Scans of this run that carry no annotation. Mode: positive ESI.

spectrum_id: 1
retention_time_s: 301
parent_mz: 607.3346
mz: [136.0767, 183.1497, 185.1652, 213.0874, 213.1601, 230.1137, 231.1169, 337.2230, 365.2173, 594.3250]
intensity: [7, 8, 10, 11, 13, 100, 11, 20, 17, 7]

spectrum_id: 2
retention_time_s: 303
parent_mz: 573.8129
mz: [171.1499, 199.1443, 227.1033, 344.1810, 426.2171, 426.7193, 455.2643, 474.7438, 475.2451, 475.7471]
intensity: [41, 20, 18, 26, 28, 14, 14, 100, 54, 16]

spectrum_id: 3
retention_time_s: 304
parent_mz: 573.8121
mz: [171.1501, 199.1082, 199.1443, 227.1031, 344.1805, 426.2156, 455.2640, 474.7429, 475.2448, 475.7465]
intensity: [50, 16, 29, 21, 35, 30, 17, 100, 54, 15]

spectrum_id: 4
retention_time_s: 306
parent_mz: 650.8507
mz: [173.1289, 201.1233, 213.0873, 230.1136, 231.1161, 244.1293, 300.1907, 337.2227, 365.2177, 594.3244]
intensity: [11, 28, 10, 100, 10, 13, 23, 20, 20, 12]

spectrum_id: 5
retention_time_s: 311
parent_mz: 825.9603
mz: [227.1027, 230.1138, 331.1602, 344.1810, 345.1847, 583.3239, 626.3506, 707.4091, 725.4178, 726.4225]
intensity: [24, 16, 14, 100, 18, 34, 18, 28, 74, 27]

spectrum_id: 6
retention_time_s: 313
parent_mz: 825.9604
mz: [227.1028, 230.1134, 296.1957, 344.1807, 345.1840, 583.3237, 626.3508, 707.4088, 725.4205, 726.4225]
intensity: [22, 15, 13, 100, 19, 33, 16, 27, 66, 27]

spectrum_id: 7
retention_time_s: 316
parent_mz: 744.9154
mz: [169.1346, 229.1546, 230.1579, 338.1341, 409.2071, 437.2021, 438.2052, 550.2861, 624.8774, 625.3781]
intensity: [36, 100, 13, 30, 37, 66, 18, 21, 14, 11]

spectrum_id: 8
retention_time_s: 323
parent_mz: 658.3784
mz: [229.1542, 245.1138, 246.1166, 332.1441, 342.1811, 344.1798, 455.2637, 472.2900, 583.3240, 584.3281]
intensity: [9, 100, 13, 21, 19, 9, 16, 9, 33, 11]

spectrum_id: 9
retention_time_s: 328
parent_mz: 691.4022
mz: [215.1393, 227.1026, 272.1602, 280.1658, 344.1800, 385.2433, 393.2482, 421.2436, 478.2651, 583.3233]
intensity: [100, 30, 66, 19, 56, 24, 34, 32, 61, 49]

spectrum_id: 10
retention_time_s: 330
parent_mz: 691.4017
mz: [215.1393, 227.1022, 272.1601, 344.1806, 385.2423, 393.2487, 421.2429, 478.2642, 583.3239, 584.3261]
intensity: [100, 35, 56, 75, 22, 37, 33, 57, 52, 22]

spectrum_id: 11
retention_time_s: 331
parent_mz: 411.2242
mz: [155.0820, 167.0824, 169.1343, 195.0772, 197.1296, 213.0885, 215.1399, 272.1594, 338.1356, 367.2323]
intensity: [20, 21, 100, 32, 45, 23, 71, 23, 23, 35]

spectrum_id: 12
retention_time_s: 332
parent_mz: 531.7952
mz: [169.1336, 183.1132, 197.1295, 215.1390, 216.1418, 229.1566, 272.1602, 275.1771, 308.1967, 356.1598]
intensity: [22, 14, 14, 100, 9, 19, 25, 9, 9, 9]

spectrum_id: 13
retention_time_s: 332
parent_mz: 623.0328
mz: [393.9708, 413.9754, 415.9714, 455.9865, 475.9930, 477.9887, 540.0051, 541.0082, 558.0164, 623.0319]
intensity: [17, 12, 12, 15, 19, 33, 88, 12, 29, 100]

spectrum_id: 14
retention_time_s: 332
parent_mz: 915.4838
mz: [204.0858, 245.1130, 274.0925, 289.1561, 383.2279, 384.2292, 533.2763, 583.3210, 627.3485, 628.3548]
intensity: [17, 60, 28, 22, 100, 32, 16, 22, 44, 17]

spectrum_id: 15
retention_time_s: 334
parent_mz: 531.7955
mz: [169.1349, 183.1127, 197.1274, 215.1387, 216.1434, 229.1541, 272.1603, 275.1762, 308.1967, 409.2410]
intensity: [8, 23, 6, 100, 11, 25, 8, 10, 10, 9]

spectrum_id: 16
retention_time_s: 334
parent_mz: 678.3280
mz: [167.0827, 199.0716, 212.1036, 229.1545, 230.1577, 244.1292, 270.1086, 440.2492, 534.2195, 647.3048]
intensity: [7, 22, 17, 100, 14, 9, 10, 22, 24, 12]

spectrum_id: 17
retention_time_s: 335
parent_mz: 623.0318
mz: [393.9697, 413.9764, 415.9738, 455.9863, 475.9929, 477.9900, 540.0062, 541.0095, 558.0145, 623.0322]
intensity: [21, 15, 14, 17, 21, 36, 98, 11, 28, 100]

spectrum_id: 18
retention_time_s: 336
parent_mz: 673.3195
mz: [130.0515, 147.0779, 226.1211, 227.1024, 229.1552, 244.1291, 245.1321, 267.1337, 268.1365, 430.1959]
intensity: [3, 18, 4, 7, 4, 100, 13, 24, 4, 2]

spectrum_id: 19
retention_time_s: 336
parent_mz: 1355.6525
mz: [212.1042, 229.1555, 440.2499, 441.2518, 534.2185, 647.3055, 755.3961, 916.4047, 917.4141, 1087.5507]
intensity: [5, 16, 100, 21, 10, 7, 5, 11, 7, 4]

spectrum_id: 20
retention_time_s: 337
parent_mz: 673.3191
mz: [130.0522, 147.0776, 226.1196, 227.1022, 229.1545, 233.1305, 244.1293, 245.1314, 267.1335, 268.1367]
intensity: [2, 17, 4, 8, 3, 2, 100, 14, 22, 4]

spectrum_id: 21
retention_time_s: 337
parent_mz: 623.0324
mz: [393.9712, 413.9761, 415.9737, 455.9847, 475.9926, 477.9879, 540.0062, 541.0094, 558.0156, 623.0320]
intensity: [19, 12, 13, 21, 23, 38, 96, 12, 29, 100]

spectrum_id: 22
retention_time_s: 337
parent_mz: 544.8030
mz: [147.0773, 169.1328, 197.1278, 229.1549, 244.1292, 245.1261, 296.1981, 338.1367, 437.2042, 536.2667]
intensity: [16, 25, 17, 17, 100, 18, 19, 12, 13, 10]

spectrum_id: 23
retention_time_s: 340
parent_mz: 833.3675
mz: [136.0758, 185.0925, 260.1242, 261.1265, 326.2057, 340.1497, 383.1917, 411.1870, 412.1934, 574.2476]
intensity: [12, 10, 100, 13, 9, 33, 17, 42, 8, 8]

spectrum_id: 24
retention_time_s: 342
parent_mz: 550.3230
mz: [144.1032, 181.0982, 183.1485, 209.0920, 217.1327, 226.1192, 227.1026, 229.1546, 230.1581, 245.1169]
intensity: [7, 7, 17, 6, 6, 12, 7, 100, 14, 12]

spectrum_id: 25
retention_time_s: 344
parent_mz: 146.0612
mz: [109.0661, 117.0577, 118.0656, 119.0689, 128.0481, 144.0767, 146.0630]
intensity: [4, 87, 100, 16, 11, 5, 7]

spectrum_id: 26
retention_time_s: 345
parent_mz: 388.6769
mz: [136.0771, 185.0925, 197.1288, 198.1316, 203.1030, 204.1053, 225.1238, 226.1266, 340.1496, 341.1542]
intensity: [65, 12, 82, 9, 100, 6, 40, 6, 52, 8]

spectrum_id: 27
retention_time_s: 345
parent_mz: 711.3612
mz: [229.1542, 278.1511, 323.1709, 331.1609, 428.2134, 429.2158, 599.3217, 617.3286, 673.3380, 698.3857]
intensity: [12, 10, 19, 25, 100, 22, 13, 9, 20, 17]

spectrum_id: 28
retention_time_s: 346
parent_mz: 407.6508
mz: [197.1289, 204.1393, 213.1596, 238.0803, 247.0825, 293.1509, 317.0794, 342.1384, 364.1350, 407.6545]
intensity: [100, 63, 15, 14, 14, 36, 14, 17, 32, 16]

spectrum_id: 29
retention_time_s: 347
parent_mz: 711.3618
mz: [226.1187, 229.1546, 323.1714, 331.1605, 428.2130, 429.2165, 599.3176, 617.3280, 673.3384, 698.3878]
intensity: [11, 16, 19, 23, 100, 24, 12, 10, 22, 16]

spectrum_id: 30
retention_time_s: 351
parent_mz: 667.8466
mz: [147.0778, 229.1533, 244.1292, 278.1505, 296.1590, 341.1813, 342.1842, 391.2317, 526.2659, 599.3192]
intensity: [8, 9, 63, 8, 8, 100, 19, 8, 9, 11]

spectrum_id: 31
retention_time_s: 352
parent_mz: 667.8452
mz: [229.1556, 244.1293, 245.1279, 278.1485, 296.1627, 341.1816, 342.1850, 526.2698, 599.3252, 665.3295]
intensity: [8, 62, 9, 10, 8, 100, 18, 9, 10, 12]

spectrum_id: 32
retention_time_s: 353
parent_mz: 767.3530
mz: [212.1050, 215.1388, 229.1546, 230.1129, 230.1588, 244.1286, 359.1105, 430.1418, 440.2477, 534.2184]
intensity: [23, 15, 100, 14, 16, 15, 11, 10, 41, 11]

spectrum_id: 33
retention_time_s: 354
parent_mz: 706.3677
mz: [230.1136, 231.1172, 312.1558, 337.2219, 365.2174, 383.2282, 411.2228, 574.2884, 594.3235, 609.3387]
intensity: [100, 9, 9, 21, 27, 24, 34, 9, 18, 12]

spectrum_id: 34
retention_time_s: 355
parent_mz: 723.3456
mz: [212.1039, 229.1549, 230.1591, 280.2017, 289.1045, 360.1396, 439.2916, 440.2486, 440.2949, 534.2199]
intensity: [22, 100, 13, 11, 12, 13, 32, 35, 14, 20]

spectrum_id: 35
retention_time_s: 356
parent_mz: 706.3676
mz: [230.1137, 231.1166, 312.1552, 337.2225, 365.2172, 383.2276, 411.2220, 574.2883, 594.3234, 609.3394]
intensity: [100, 10, 11, 22, 22, 26, 40, 15, 17, 16]

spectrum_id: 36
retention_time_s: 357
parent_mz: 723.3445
mz: [212.1041, 229.1551, 230.1568, 289.1025, 360.1393, 439.2899, 440.2485, 441.2513, 534.2189, 647.3036]
intensity: [22, 100, 14, 14, 15, 13, 37, 10, 20, 8]

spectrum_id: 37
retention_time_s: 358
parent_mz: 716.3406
mz: [212.1031, 229.1558, 230.1144, 230.1566, 245.1156, 275.0882, 346.1260, 440.2481, 534.2191, 647.3050]
intensity: [22, 100, 16, 12, 19, 31, 20, 32, 21, 11]

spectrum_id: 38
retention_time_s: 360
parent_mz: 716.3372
mz: [212.1059, 229.1540, 230.1140, 230.1569, 245.1136, 275.0886, 346.1231, 384.2143, 440.2498, 534.2198]
intensity: [14, 100, 21, 12, 11, 20, 15, 14, 21, 14]

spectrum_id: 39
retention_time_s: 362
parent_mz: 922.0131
mz: [227.1025, 229.1550, 244.1301, 245.1255, 296.1234, 314.1357, 344.1853, 395.1949, 599.3127, 922.0120]
intensity: [7, 11, 14, 6, 8, 6, 11, 6, 5, 100]

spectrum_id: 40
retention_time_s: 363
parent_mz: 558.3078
mz: [151.0501, 163.0505, 183.1507, 215.1387, 219.1131, 229.1552, 236.1399, 237.1361, 264.1357, 409.2469]
intensity: [24, 11, 9, 39, 47, 16, 100, 16, 16, 7]

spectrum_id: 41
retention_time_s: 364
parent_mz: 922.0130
mz: [197.1313, 215.1413, 229.1545, 230.1161, 244.1277, 245.1137, 296.1306, 344.1812, 532.2704, 922.0130]
intensity: [4, 5, 10, 5, 5, 9, 4, 6, 8, 100]

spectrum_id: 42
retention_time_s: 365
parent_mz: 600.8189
mz: [211.1438, 217.1348, 229.1549, 245.1287, 247.1170, 286.1760, 312.1552, 383.2276, 384.2301, 411.2225]
intensity: [16, 18, 74, 21, 19, 19, 16, 100, 20, 27]

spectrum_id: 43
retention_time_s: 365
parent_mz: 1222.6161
mz: [229.1541, 245.1101, 383.2281, 384.2318, 440.2488, 583.3248, 627.3470, 628.3502, 852.4855, 1222.6173]
intensity: [8, 6, 17, 8, 7, 3, 9, 7, 4, 100]

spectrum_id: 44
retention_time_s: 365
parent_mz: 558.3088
mz: [151.0512, 163.0488, 183.1523, 211.1442, 215.1388, 219.1114, 229.1557, 236.1404, 237.1358, 264.1348]
intensity: [24, 25, 12, 15, 30, 45, 25, 100, 23, 27]

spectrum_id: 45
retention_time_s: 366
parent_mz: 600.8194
mz: [211.1447, 217.1323, 229.1556, 245.1314, 247.1173, 286.1768, 360.1912, 383.2287, 384.2305, 411.2222]
intensity: [23, 22, 82, 29, 24, 26, 23, 100, 26, 29]

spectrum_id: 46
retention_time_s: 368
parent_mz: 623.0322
mz: [393.9684, 413.9776, 415.9731, 455.9867, 475.9929, 477.9888, 540.0060, 541.0098, 558.0164, 623.0327]
intensity: [20, 16, 13, 20, 25, 38, 100, 11, 35, 97]

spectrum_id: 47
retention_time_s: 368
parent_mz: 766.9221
mz: [227.1028, 344.1808, 381.2127, 409.2070, 480.2812, 508.2777, 509.2783, 583.3241, 584.3271, 607.3463]
intensity: [26, 99, 28, 78, 19, 100, 25, 64, 22, 39]

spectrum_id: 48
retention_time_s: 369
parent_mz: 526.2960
mz: [197.1650, 217.1326, 225.1589, 245.1135, 342.1821, 410.1693, 427.2713, 455.2622, 523.2493, 524.2567]
intensity: [31, 11, 14, 100, 31, 12, 11, 27, 19, 15]

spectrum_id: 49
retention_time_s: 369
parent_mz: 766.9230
mz: [227.1025, 310.1408, 344.1813, 381.2123, 409.2072, 508.2759, 509.2777, 583.3220, 584.3266, 607.3433]
intensity: [30, 21, 94, 30, 84, 100, 28, 65, 26, 38]

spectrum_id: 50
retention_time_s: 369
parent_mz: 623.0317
mz: [331.9526, 393.9705, 413.9778, 415.9732, 455.9874, 475.9935, 477.9884, 540.0056, 558.0175, 623.0314]
intensity: [13, 17, 13, 13, 16, 21, 39, 96, 32, 100]

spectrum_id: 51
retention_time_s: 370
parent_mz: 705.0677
mz: [226.1552, 229.1554, 244.1282, 245.1146, 246.1165, 254.1490, 342.1824, 411.1828, 455.2701, 583.3226]
intensity: [22, 11, 23, 100, 12, 20, 10, 10, 9, 22]

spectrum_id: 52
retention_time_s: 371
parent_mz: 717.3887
mz: [169.1345, 245.1135, 246.1172, 381.2131, 409.2072, 508.2766, 509.2779, 583.3226, 584.3273, 607.3452]
intensity: [14, 100, 12, 15, 46, 43, 13, 43, 15, 16]

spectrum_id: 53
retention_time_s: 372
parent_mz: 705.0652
mz: [226.1543, 229.1568, 244.1294, 245.1139, 246.1196, 254.1489, 340.1531, 342.1785, 411.1865, 583.3278]
intensity: [28, 23, 57, 100, 13, 22, 17, 12, 25, 33]

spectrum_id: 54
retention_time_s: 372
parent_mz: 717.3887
mz: [245.1138, 246.1167, 310.1401, 381.2124, 409.2077, 508.2766, 509.2776, 583.3217, 584.3268, 607.3448]
intensity: [100, 13, 13, 17, 43, 46, 11, 43, 14, 13]

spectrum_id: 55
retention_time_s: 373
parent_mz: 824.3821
mz: [212.1044, 229.1549, 230.1589, 274.0923, 440.2492, 473.1646, 491.1768, 534.2201, 562.2115, 647.3038]
intensity: [17, 100, 13, 21, 65, 15, 53, 27, 35, 16]

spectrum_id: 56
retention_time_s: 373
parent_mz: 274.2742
mz: [102.0909, 106.0895, 130.0684, 184.0733, 194.0598, 202.0849, 230.2466, 256.2635, 257.2672, 274.2744]
intensity: [4, 6, 2, 5, 2, 4, 7, 15, 3, 100]

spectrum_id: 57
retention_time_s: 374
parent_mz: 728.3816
mz: [229.1549, 244.1303, 245.1151, 296.1973, 310.1377, 381.2143, 409.2070, 440.2472, 508.2809, 583.3192]
intensity: [100, 28, 85, 23, 27, 44, 61, 22, 65, 28]

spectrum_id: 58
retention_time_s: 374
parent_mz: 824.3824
mz: [212.1040, 229.1548, 274.0916, 440.2501, 473.1649, 491.1768, 492.1818, 534.2200, 562.2138, 647.3006]
intensity: [22, 100, 19, 46, 21, 53, 15, 27, 32, 18]

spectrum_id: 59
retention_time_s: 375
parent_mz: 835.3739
mz: [212.1042, 215.1389, 229.1547, 230.1570, 244.1258, 245.1124, 440.2462, 441.2515, 491.1772, 563.2156]
intensity: [28, 19, 100, 25, 26, 41, 27, 15, 38, 15]

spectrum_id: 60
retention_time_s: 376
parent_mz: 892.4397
mz: [205.0962, 215.1387, 222.1235, 244.1282, 250.1182, 284.1229, 369.2107, 397.2091, 496.2787, 643.3306]
intensity: [31, 23, 96, 22, 80, 31, 28, 56, 35, 100]

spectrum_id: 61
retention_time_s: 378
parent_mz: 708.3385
mz: [212.1031, 229.1545, 230.1561, 241.0820, 245.1129, 259.0936, 302.1301, 330.1305, 440.2511, 647.2966]
intensity: [18, 100, 17, 38, 28, 28, 12, 20, 22, 12]

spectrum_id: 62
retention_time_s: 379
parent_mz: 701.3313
mz: [212.1012, 227.0673, 229.1551, 230.1581, 244.1290, 245.0769, 245.1167, 316.1129, 440.2521, 534.2202]
intensity: [15, 10, 100, 9, 12, 16, 9, 20, 19, 13]

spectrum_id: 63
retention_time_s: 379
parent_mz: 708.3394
mz: [212.1022, 229.1545, 230.1167, 241.0841, 245.1127, 259.0914, 330.1270, 375.1343, 440.2480, 534.2217]
intensity: [17, 100, 11, 31, 18, 20, 18, 14, 27, 16]

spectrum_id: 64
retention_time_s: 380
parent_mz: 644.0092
mz: [167.0819, 195.0771, 211.1461, 229.1520, 244.1292, 262.1035, 353.1583, 641.2271, 642.2277, 644.0146]
intensity: [49, 100, 14, 30, 17, 46, 14, 31, 18, 19]

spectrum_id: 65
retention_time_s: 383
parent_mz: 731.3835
mz: [229.1549, 245.1119, 344.1817, 409.2105, 437.2009, 440.2490, 455.2682, 536.2724, 583.3239, 584.3257]
intensity: [70, 100, 17, 15, 31, 16, 17, 33, 41, 19]

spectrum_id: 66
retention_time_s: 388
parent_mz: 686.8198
mz: [167.0813, 212.1031, 229.1548, 230.1600, 245.1142, 384.1380, 440.2510, 453.1590, 534.2142, 647.2988]
intensity: [15, 17, 100, 16, 17, 9, 29, 15, 13, 9]

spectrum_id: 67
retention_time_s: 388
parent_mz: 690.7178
mz: [212.1029, 215.1401, 229.1555, 230.1574, 245.1140, 246.1178, 406.1931, 440.2475, 455.2661, 583.3188]
intensity: [23, 15, 85, 18, 100, 15, 21, 19, 14, 26]

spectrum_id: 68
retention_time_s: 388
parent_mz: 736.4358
mz: [212.1051, 215.1389, 229.1534, 230.1181, 244.1306, 245.1212, 295.2381, 307.1254, 406.1934, 407.1967]
intensity: [4, 5, 19, 4, 19, 5, 4, 17, 100, 15]

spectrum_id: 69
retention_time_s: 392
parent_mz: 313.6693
mz: [116.0717, 178.0609, 183.1498, 206.0557, 207.0566, 217.0737, 273.1338, 274.1379, 301.1292, 302.1307]
intensity: [11, 9, 3, 27, 4, 3, 100, 14, 16, 2]

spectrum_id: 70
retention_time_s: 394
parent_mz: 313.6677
mz: [116.0733, 156.1020, 178.0620, 183.1509, 205.0709, 206.0579, 231.0875, 273.1341, 274.1362, 301.1294]
intensity: [16, 7, 10, 6, 6, 49, 5, 100, 22, 23]

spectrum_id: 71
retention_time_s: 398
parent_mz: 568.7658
mz: [177.1148, 186.1249, 201.1229, 214.1163, 229.1547, 284.1223, 285.1254, 312.1516, 369.2111, 397.2082]
intensity: [12, 100, 30, 14, 14, 73, 13, 19, 23, 24]

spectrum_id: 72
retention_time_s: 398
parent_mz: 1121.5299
mz: [230.1164, 244.1282, 245.1118, 337.2159, 365.2162, 594.3268, 595.3278, 781.4673, 926.4981, 1121.5317]
intensity: [7, 5, 7, 7, 7, 12, 7, 6, 6, 100]

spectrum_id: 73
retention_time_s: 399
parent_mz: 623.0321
mz: [331.9525, 393.9691, 413.9755, 415.9716, 455.9855, 475.9919, 477.9891, 540.0049, 558.0165, 623.0315]
intensity: [12, 22, 14, 16, 21, 24, 44, 95, 32, 100]

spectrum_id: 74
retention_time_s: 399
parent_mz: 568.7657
mz: [186.1236, 201.1223, 214.1183, 230.1165, 256.1319, 284.1232, 285.1281, 312.1557, 369.2136, 397.2062]
intensity: [100, 36, 23, 19, 11, 63, 11, 26, 26, 39]

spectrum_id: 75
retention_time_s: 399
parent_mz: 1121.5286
mz: [230.1144, 245.1107, 365.2185, 594.3243, 595.3265, 781.4490, 926.5100, 1104.4918, 1105.5000, 1121.5286]
intensity: [8, 8, 9, 14, 9, 8, 8, 13, 8, 100]

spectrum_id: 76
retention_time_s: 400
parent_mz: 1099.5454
mz: [230.1154, 252.1332, 337.2226, 338.2266, 344.1801, 365.2185, 366.2194, 506.2302, 594.3237, 595.3253]
intensity: [29, 10, 45, 9, 11, 81, 13, 13, 100, 30]

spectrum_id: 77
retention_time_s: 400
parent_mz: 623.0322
mz: [331.9526, 393.9706, 413.9760, 415.9713, 455.9848, 475.9924, 477.9887, 540.0056, 558.0156, 623.0316]
intensity: [13, 23, 16, 16, 20, 18, 37, 100, 30, 97]

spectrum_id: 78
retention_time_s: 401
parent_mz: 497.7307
mz: [116.0725, 120.0815, 136.0761, 185.0546, 229.1555, 233.1286, 248.0879, 261.1221, 359.1167, 391.1564]
intensity: [100, 19, 42, 16, 13, 40, 41, 13, 35, 12]

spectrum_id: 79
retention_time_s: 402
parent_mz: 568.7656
mz: [141.1031, 186.1242, 201.1244, 214.1195, 266.1497, 284.1231, 312.1552, 369.2122, 397.2076, 496.2762]
intensity: [17, 100, 33, 26, 13, 62, 31, 20, 33, 19]

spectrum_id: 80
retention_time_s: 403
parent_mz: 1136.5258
mz: [284.1227, 397.2096, 496.2758, 610.3222, 825.4345, 826.4523, 923.4121, 924.4142, 1038.5619, 1136.5267]
intensity: [40, 35, 36, 42, 55, 24, 91, 46, 28, 100]

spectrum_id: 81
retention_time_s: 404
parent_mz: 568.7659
mz: [141.1032, 186.1238, 201.1240, 214.1188, 284.1241, 312.1552, 330.1675, 369.2107, 397.2075, 496.2744]
intensity: [12, 100, 33, 22, 65, 27, 13, 18, 37, 14]

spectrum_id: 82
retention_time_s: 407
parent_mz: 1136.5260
mz: [397.2083, 496.2716, 610.3183, 709.3882, 825.4334, 826.4407, 923.4126, 924.4153, 1038.5536, 1136.5250]
intensity: [55, 31, 28, 27, 73, 30, 96, 44, 26, 100]

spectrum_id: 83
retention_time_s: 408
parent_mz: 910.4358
mz: [217.1304, 229.1559, 230.1151, 326.2163, 345.1749, 383.2285, 384.2380, 428.2130, 797.3570, 910.4326]
intensity: [4, 11, 5, 3, 3, 8, 5, 3, 11, 100]

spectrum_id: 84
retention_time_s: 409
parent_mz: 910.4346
mz: [187.1091, 229.1549, 230.1129, 230.1586, 244.1258, 405.2082, 649.3268, 797.3499, 798.3508, 910.4347]
intensity: [2, 8, 2, 4, 4, 2, 2, 10, 3, 100]

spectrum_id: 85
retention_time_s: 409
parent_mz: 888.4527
mz: [155.0816, 229.1549, 230.1576, 286.1763, 359.1601, 360.1640, 365.2186, 383.2270, 384.2311, 506.2273]
intensity: [7, 56, 9, 24, 33, 7, 5, 100, 22, 5]

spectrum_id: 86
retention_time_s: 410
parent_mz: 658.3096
mz: [116.0704, 133.0832, 170.0616, 183.1522, 199.1087, 229.1550, 245.1126, 246.1173, 267.1348, 268.1365]
intensity: [7, 7, 6, 6, 10, 5, 100, 8, 20, 5]

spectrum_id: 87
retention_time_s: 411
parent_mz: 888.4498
mz: [155.0815, 229.1555, 230.1129, 244.1284, 286.1737, 337.2271, 344.1794, 359.1600, 383.2274, 384.2309]
intensity: [10, 69, 6, 7, 20, 6, 15, 28, 100, 17]

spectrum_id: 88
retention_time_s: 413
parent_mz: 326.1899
mz: [130.0518, 147.0768, 169.1334, 179.1181, 180.1204, 184.1319, 207.1131, 227.1021, 244.1283, 324.1913]
intensity: [16, 15, 15, 83, 19, 23, 46, 17, 75, 100]

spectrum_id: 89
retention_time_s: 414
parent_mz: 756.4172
mz: [176.0387, 201.1224, 227.1019, 229.1175, 230.1108, 247.0764, 264.1012, 267.1343, 344.1806, 490.1588]
intensity: [27, 23, 22, 11, 12, 22, 14, 18, 100, 19]

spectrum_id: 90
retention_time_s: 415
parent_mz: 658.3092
mz: [116.0735, 183.1460, 191.1252, 211.1438, 229.1560, 244.1263, 245.1146, 267.1343, 273.1570, 303.1785]
intensity: [10, 11, 10, 10, 14, 10, 100, 40, 8, 17]

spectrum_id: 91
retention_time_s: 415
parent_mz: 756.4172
mz: [176.0384, 201.1225, 227.1007, 229.1190, 229.1580, 247.0741, 264.0998, 286.1436, 344.1814, 490.1578]
intensity: [100, 32, 20, 33, 27, 58, 29, 19, 100, 43]

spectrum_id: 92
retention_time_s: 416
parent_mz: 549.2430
mz: [183.1498, 195.0766, 213.0869, 229.1544, 230.1137, 240.0987, 241.0789, 244.0911, 369.1365, 374.1642]
intensity: [29, 18, 26, 100, 19, 15, 28, 18, 19, 22]

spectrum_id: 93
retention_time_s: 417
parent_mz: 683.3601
mz: [133.0885, 213.0868, 214.1045, 230.1136, 231.1174, 244.1285, 327.1914, 329.1825, 355.1852, 622.0244]
intensity: [2, 9, 3, 100, 12, 2, 4, 2, 11, 7]

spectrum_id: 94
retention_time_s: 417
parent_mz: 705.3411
mz: [211.1434, 229.1527, 244.1283, 351.1479, 464.2498, 591.3010, 616.3270, 688.3116, 689.3244, 705.3429]
intensity: [12, 12, 11, 13, 17, 18, 20, 35, 11, 100]

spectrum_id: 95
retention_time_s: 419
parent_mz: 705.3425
mz: [183.1500, 184.0724, 211.1446, 229.1576, 244.1269, 351.1434, 616.3237, 688.3167, 689.3133, 705.3446]
intensity: [20, 23, 21, 39, 20, 29, 22, 41, 21, 100]

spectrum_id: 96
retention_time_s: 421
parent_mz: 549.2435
mz: [177.1123, 183.1475, 227.0647, 227.1002, 229.1564, 230.1140, 230.1522, 241.0820, 244.0952, 369.1432]
intensity: [16, 19, 19, 16, 100, 16, 17, 34, 17, 22]

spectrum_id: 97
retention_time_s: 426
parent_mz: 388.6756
mz: [129.0677, 136.0771, 159.0778, 185.0932, 187.0728, 197.1286, 203.1038, 204.1073, 225.1260, 383.1934]
intensity: [10, 54, 14, 14, 8, 100, 93, 11, 33, 12]

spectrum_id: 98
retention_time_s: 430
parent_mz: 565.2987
mz: [193.0973, 194.1021, 213.0897, 221.0923, 226.1170, 230.1131, 231.1175, 339.2029, 446.2019, 468.2461]
intensity: [100, 11, 12, 45, 35, 91, 15, 17, 21, 26]

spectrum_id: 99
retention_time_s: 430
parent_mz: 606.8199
mz: [136.0747, 155.0820, 183.1507, 211.1457, 213.0876, 230.1136, 337.2274, 338.2273, 344.1788, 365.2164]
intensity: [36, 13, 12, 11, 16, 100, 25, 11, 12, 22]

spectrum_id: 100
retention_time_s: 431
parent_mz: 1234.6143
mz: [203.1063, 245.1173, 366.1602, 411.1898, 594.3270, 595.3268, 798.3265, 799.3288, 820.3159, 1234.6211]
intensity: [11, 11, 11, 11, 10, 18, 45, 16, 10, 100]

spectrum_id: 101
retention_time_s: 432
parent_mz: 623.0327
mz: [393.9706, 413.9777, 415.9705, 455.9876, 475.9922, 477.9890, 540.0067, 541.0088, 558.0184, 623.0308]
intensity: [23, 13, 16, 18, 22, 40, 100, 14, 35, 97]

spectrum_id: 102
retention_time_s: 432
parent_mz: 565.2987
mz: [193.0979, 213.0852, 221.0938, 226.1191, 230.1140, 231.1138, 339.1993, 446.2005, 468.2439, 559.2809]
intensity: [75, 10, 33, 45, 100, 11, 8, 18, 25, 8]

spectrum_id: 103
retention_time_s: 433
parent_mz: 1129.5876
mz: [221.0928, 446.2036, 468.2436, 559.2889, 688.3311, 689.3420, 801.4148, 802.4163, 900.4839, 901.4838]
intensity: [24, 56, 30, 40, 100, 57, 85, 67, 36, 22]

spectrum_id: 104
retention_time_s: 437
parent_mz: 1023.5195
mz: [215.1375, 229.1582, 244.1266, 245.1103, 342.1826, 355.1614, 583.3314, 638.3478, 924.5107, 1023.5176]
intensity: [5, 6, 7, 11, 4, 5, 12, 7, 5, 100]

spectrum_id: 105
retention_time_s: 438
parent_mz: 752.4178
mz: [199.1809, 201.1221, 229.1164, 231.0812, 244.0930, 244.1286, 315.2081, 359.1387, 456.1548, 474.1658]
intensity: [28, 43, 31, 100, 35, 54, 32, 27, 28, 70]

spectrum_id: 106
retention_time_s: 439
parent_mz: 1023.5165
mz: [229.1559, 244.1276, 245.1108, 383.2284, 397.2060, 496.2802, 827.4297, 910.4335, 924.4810, 1023.5154]
intensity: [8, 6, 12, 4, 4, 6, 5, 5, 5, 100]

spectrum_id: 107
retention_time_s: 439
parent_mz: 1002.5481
mz: [229.1571, 383.2276, 384.2282, 399.1996, 472.2430, 474.1646, 587.2506, 627.3489, 628.3596, 1002.5397]
intensity: [8, 100, 15, 8, 10, 11, 6, 18, 12, 6]

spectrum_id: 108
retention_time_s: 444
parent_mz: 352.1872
mz: [112.0429, 140.0373, 168.1026, 175.0886, 179.1188, 180.1210, 193.0989, 194.1005, 207.1082, 235.1058]
intensity: [7, 9, 8, 26, 74, 9, 100, 14, 8, 28]

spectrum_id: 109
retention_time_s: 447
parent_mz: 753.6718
mz: [199.1809, 201.1236, 229.1178, 231.0808, 244.0920, 248.1066, 341.1259, 359.1365, 456.1566, 474.1623]
intensity: [19, 35, 22, 100, 32, 30, 24, 30, 22, 60]

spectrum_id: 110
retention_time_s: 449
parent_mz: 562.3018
mz: [170.1174, 199.1073, 217.1365, 227.1010, 229.1541, 245.1249, 295.1649, 344.1782, 455.2643, 560.2572]
intensity: [26, 24, 24, 36, 100, 36, 28, 39, 23, 30]

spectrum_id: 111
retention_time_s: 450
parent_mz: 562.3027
mz: [199.1052, 217.1302, 227.1052, 229.1169, 229.1547, 245.1274, 295.1644, 344.1780, 358.2157, 486.2703]
intensity: [32, 22, 27, 26, 100, 46, 65, 39, 22, 22]

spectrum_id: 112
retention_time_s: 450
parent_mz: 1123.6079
mz: [295.1652, 344.1810, 392.2171, 472.2393, 511.2923, 539.2854, 540.2872, 583.3246, 652.3702, 653.3752]
intensity: [61, 66, 72, 29, 31, 100, 27, 47, 81, 26]

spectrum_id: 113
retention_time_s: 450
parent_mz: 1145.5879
mz: [229.1529, 230.1160, 245.1153, 261.1206, 295.1670, 511.2970, 558.2532, 579.2815, 583.3326, 1145.5930]
intensity: [5, 4, 8, 4, 5, 4, 5, 5, 5, 100]

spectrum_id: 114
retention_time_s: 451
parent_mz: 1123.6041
mz: [295.1655, 344.1805, 392.2190, 472.2421, 511.2872, 539.2855, 540.2903, 583.3246, 652.3717, 653.3774]
intensity: [63, 84, 64, 38, 28, 100, 37, 61, 76, 30]

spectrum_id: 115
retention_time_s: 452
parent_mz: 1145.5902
mz: [155.0674, 197.1286, 229.1519, 230.1122, 245.1301, 344.1866, 355.1482, 558.2477, 652.3899, 1145.5862]
intensity: [5, 5, 7, 9, 5, 5, 6, 8, 6, 100]

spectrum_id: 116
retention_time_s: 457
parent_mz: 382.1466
mz: [127.1214, 171.1199, 178.0999, 181.1009, 184.1200, 190.1571, 213.0379, 214.0360, 335.1521, 337.1353]
intensity: [5, 5, 7, 6, 6, 6, 100, 7, 12, 7]

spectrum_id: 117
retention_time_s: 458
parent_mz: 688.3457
mz: [116.0724, 183.1494, 211.1441, 229.1561, 268.0708, 326.2088, 335.1505, 336.1542, 363.1456, 364.1440]
intensity: [11, 61, 61, 19, 37, 18, 100, 20, 54, 12]

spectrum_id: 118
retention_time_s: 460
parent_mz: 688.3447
mz: [116.0723, 183.1493, 211.1445, 229.1548, 268.0713, 326.2090, 335.1491, 336.1534, 363.1443, 364.1456]
intensity: [9, 77, 63, 12, 38, 21, 100, 23, 67, 17]

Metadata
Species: Cutibacterium acnes
MS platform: maXis
Setting: anaerobic culture
Material: culture supernatant XAD16 extract
Method: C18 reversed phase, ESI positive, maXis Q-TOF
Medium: BHI liquid medium
Strain: KPA171202
Treatment: monoculture
Dataset: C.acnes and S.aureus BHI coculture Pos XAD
